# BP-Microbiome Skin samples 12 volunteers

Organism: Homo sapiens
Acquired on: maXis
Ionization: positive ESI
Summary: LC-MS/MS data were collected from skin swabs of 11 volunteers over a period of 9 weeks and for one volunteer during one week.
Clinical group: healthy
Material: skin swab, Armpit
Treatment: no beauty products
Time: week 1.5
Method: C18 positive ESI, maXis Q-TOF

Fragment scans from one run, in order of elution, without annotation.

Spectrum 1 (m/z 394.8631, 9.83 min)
90.977: 342; 123.115: 439; 124.086: 348; 140.066: 368; 158.963: 1000
164.918: 277; 184.885: 439; 185.887: 213; 225.927: 245; 226.952: 555
227.853: 148; 243.230: 316; 250.156: 355; 256.965: 271; 259.885: 219
306.943: 277; 324.787: 264; 326.875: 374; 344.812: 284; 372.194: 232
377.324: 323; 393.232: 271; 393.291: 277

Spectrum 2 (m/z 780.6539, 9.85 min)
83.088: 252; 90.061: 171; 133.111: 191; 164.916: 174; 216.924: 221
226.952: 181; 228.206: 221; 255.230: 1000; 269.249: 329; 281.247: 201
282.820: 181; 296.867: 238; 322.919: 191; 344.859: 174; 374.241: 191
392.704: 188; 427.865: 201; 427.926: 174; 448.806: 178; 511.698: 195
542.776: 242; 544.648: 228; 603.422: 178; 641.474: 188; 709.468: 238
777.663: 178; 777.902: 195; 780.657: 309

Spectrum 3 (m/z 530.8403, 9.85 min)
91.981: 415; 95.082: 415; 140.071: 646; 158.962: 554; 159.016: 431
168.040: 485; 184.894: 569; 185.887: 369; 191.067: 508; 226.878: 408
226.953: 1000; 229.154: 408; 244.852: 531; 256.965: 377; 268.845: 308
270.180: 285; 282.823: 400; 295.096: 285; 296.857: 238; 335.802: 254
346.794: 308; 369.365: 200; 395.016: 300; 413.266: 492; 462.850: 531
485.944: 254; 490.904: 369; 522.348: 485

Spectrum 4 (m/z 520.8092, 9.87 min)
80.945: 200; 141.165: 279; 158.971: 311; 190.899: 326; 191.059: 290
208.909: 100; 209.916: 247; 216.917: 200; 217.075: 290; 218.917: 290
226.949: 1000; 234.931: 189; 239.106: 263; 241.850: 174; 256.968: 163
258.004: 279; 320.850: 237; 329.753: 305; 346.786: 205; 354.368: 111
354.892: 290; 387.157: 68; 395.810: 174; 402.762: 163; 410.772: 226
426.825: 200; 502.352: 337; 518.362: 316

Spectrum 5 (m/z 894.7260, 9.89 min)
103.074: 322; 117.090: 304; 133.088: 304; 140.065: 363; 158.965: 333
174.796: 333; 189.146: 450; 218.925: 380; 226.951: 965; 281.246: 1000
281.281: 374; 289.184: 316; 290.087: 304; 321.242: 322; 352.772: 363
353.923: 327; 380.249: 357; 459.815: 345; 460.838: 316; 514.729: 327
535.405: 444; 556.865: 327; 694.754: 345; 737.807: 327; 762.812: 368
833.521: 310; 891.564: 380; 894.728: 491

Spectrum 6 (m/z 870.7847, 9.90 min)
90.977: 465; 201.869: 421; 216.914: 421; 226.951: 1000; 227.199: 526
234.886: 562; 258.890: 421; 331.228: 605; 346.779: 438; 353.792: 658
362.935: 518; 397.747: 482; 420.878: 482; 430.901: 430; 463.715: 482
495.257: 553; 498.896: 491; 539.700: 412; 551.536: 430; 568.751: 675
570.701: 438; 574.679: 474; 597.757: 412; 604.678: 465; 641.454: 465
661.700: 631; 804.789: 667; 852.911: 570

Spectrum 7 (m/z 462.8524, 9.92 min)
90.977: 816; 158.967: 697; 182.899: 404; 190.889: 349; 200.958: 220
226.953: 1000; 247.800: 55; 265.197: 395; 294.929: 321; 296.864: 321
298.136: 404; 310.828: 404; 328.891: 284; 340.206: 395; 346.794: 330
397.232: 367; 410.781: 358; 460.749: 578; 460.796: 688

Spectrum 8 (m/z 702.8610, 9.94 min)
140.071: 223; 158.963: 331; 160.970: 215; 177.109: 212; 182.085: 154
226.950: 1000; 227.958: 204; 228.024: 192; 281.244: 196; 295.759: 188
309.280: 227; 332.814: 158; 362.926: 454; 363.937: 165; 364.787: 238
430.914: 281; 431.954: 177; 474.908: 161; 498.908: 161; 500.798: 181
512.337: 208; 559.798: 158; 565.868: 223; 566.899: 154; 568.908: 235
600.311: 212; 657.065: 238; 700.646: 335

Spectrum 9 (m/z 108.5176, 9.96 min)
88.004: 106; 88.021: 99; 89.952: 81; 89.967: 64; 94.109: 78
96.007: 36; 96.133: 96; 97.011: 96; 98.013: 1000; 99.892: 89
100.013: 84; 102.033: 102; 106.016: 208

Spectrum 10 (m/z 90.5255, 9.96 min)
79.002: 63; 79.018: 466; 87.974: 39; 88.023: 1000

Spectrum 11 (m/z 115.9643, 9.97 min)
74.937: 1000; 92.949: 279; 104.051: 320; 115.964: 993

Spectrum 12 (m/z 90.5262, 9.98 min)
79.019: 413; 80.071: 39; 82.024: 117; 86.916: 98; 88.024: 1000
89.000: 137; 89.025: 103

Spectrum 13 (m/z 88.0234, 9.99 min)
74.939: 408; 77.001: 483; 79.002: 442; 88.023: 1000

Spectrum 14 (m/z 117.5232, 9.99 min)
78.998: 1000; 82.015: 778; 90.946: 685; 98.964: 889; 98.996: 833
100.033: 963; 115.963: 741

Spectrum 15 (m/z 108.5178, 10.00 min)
77.001: 92; 78.000: 108; 86.005: 176; 87.004: 1000; 88.022: 86
90.948: 162; 95.012: 130; 95.981: 101; 96.009: 583; 97.027: 106
98.016: 125; 98.937: 97; 99.013: 197; 100.017: 105; 101.853: 68
104.017: 81; 105.014: 357; 106.022: 92

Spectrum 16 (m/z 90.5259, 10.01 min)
79.017: 244; 87.004: 129; 88.023: 1000

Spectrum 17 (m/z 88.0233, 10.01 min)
77.032: 1000; 88.023: 932
